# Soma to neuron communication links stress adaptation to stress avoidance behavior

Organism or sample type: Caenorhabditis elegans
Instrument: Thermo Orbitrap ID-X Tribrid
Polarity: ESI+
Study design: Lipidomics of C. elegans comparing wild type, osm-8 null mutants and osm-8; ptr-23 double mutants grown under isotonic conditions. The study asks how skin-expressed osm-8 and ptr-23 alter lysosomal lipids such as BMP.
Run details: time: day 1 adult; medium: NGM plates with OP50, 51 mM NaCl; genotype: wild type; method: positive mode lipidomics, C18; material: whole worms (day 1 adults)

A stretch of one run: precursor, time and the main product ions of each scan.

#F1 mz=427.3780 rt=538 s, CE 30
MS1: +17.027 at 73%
53.7767  90
58.4892  88
89.9486  89
355.3141  89
398.5330  100

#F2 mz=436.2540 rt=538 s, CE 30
126.1422  74
149.0241  100
251.1814  82
379.6962  85

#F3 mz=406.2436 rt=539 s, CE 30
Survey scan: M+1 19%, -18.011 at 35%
56.3677  85
59.0866  89
66.8264  96
117.7092  78
148.7625  83
206.4839  93
328.4803  100
404.4200  95

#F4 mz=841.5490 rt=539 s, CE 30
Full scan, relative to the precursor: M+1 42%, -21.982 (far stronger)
146.9813  74
184.0726  30
219.9587  7
230.0300  6
247.3033  7
625.5252  9
657.4870  23
658.4864  100
782.4745  12
841.5561  10

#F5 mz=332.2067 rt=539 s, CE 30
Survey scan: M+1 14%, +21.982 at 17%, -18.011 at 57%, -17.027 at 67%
65.4120  77
82.4517  76
87.7138  72
91.0305  70
169.0853  100
256.7972  75

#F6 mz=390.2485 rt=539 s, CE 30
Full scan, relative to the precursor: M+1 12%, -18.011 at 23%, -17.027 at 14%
50.3573  11
50.6377  10
61.1527  12
78.5674  12
88.1113  12
115.5725  11
149.0231  100
216.3289  12
324.3841  13

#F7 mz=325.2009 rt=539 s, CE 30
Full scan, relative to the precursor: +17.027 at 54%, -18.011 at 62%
63.5099  88
72.5230  76
83.7908  100
138.1378  80
147.7438  79

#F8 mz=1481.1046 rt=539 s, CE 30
184.0730  100
319.1044  8
376.2019  9
533.1731  8
604.9484  9

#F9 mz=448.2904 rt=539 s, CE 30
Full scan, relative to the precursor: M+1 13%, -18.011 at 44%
56.8891  50
79.4965  47
88.1121  100
216.3454  40
299.1656  44

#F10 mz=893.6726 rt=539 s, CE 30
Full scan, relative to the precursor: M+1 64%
184.0737  100
301.7606  77
447.2332  86
592.3131  77

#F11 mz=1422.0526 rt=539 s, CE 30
184.0730  100
185.0768  9
489.6167  3
692.5157  4

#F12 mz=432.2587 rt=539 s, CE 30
56.3843  44
88.1121  100
94.7439  46
95.1979  40
99.0444  52
103.7643  48
105.8618  48
319.4408  36

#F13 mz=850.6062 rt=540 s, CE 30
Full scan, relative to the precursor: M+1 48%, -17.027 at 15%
166.2089  2
184.0730  100
213.6691  2

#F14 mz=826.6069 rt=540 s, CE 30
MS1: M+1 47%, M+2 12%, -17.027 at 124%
146.9820  4
184.0522  5
184.0730  100
643.4664  5
768.5548  3

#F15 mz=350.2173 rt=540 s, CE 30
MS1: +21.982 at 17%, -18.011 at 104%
91.9772  88
135.1105  89
177.1478  100
263.2394  92

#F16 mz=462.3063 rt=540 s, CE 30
55.0592  72
88.1118  100
102.1274  78
259.2837  81

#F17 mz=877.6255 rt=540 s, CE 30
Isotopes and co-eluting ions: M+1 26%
115.0737  10
158.9558  8
184.0730  100
329.9755  9
332.1799  9

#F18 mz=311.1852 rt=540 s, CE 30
56.6005  80
69.9670  89
76.0290  89
77.8620  100
86.4353  100
100.2797  79
101.2239  94

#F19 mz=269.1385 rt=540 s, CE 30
58.7510  95
82.1004  87
88.8637  100
219.2181  96

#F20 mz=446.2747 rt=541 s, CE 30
55.0439  48
88.1116  100
301.9360  47

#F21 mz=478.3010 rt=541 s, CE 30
88.1122  100
90.0410  31
199.0527  40
307.2068  35
423.9995  37
428.2520  33

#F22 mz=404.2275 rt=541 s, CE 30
88.1119  100
103.1286  52
127.8724  55
221.9335  65
315.7929  61

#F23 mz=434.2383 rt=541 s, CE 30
54.7285  57
58.8203  51
66.0192  67
78.3803  56
88.1119  100
196.8847  58

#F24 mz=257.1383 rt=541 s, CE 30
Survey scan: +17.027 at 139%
54.9482  100

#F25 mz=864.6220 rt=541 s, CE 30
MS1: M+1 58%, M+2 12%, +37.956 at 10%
184.0731  100
185.0751  1
806.5629  3

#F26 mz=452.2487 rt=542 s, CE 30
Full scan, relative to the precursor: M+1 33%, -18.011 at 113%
63.0050  77
64.4665  82
73.7888  90
77.3360  92
92.6353  97
123.1862  81
133.0853  100
254.1699  85

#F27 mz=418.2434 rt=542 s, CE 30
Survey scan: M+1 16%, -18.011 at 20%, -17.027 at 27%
99.7922  98
161.0805  93
168.0607  100
313.4884  99

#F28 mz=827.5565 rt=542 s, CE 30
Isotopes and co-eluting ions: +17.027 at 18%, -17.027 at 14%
102.0546  3
105.0698  3
120.0852  3
146.9816  40
162.0297  3
178.9822  3
184.0729  100
185.0768  8
327.2881  4
611.5033  10
623.5036  10
644.4794  3
645.4855  64
694.1140  3
769.4849  13

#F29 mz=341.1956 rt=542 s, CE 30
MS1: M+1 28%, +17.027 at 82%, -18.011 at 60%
55.1995  100
129.0081  91

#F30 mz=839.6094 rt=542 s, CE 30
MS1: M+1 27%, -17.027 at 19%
134.8728  5
139.0661  6
146.9820  23
184.0730  100
185.0771  11
241.8959  6
397.2949  5
615.7350  6
657.4840  36
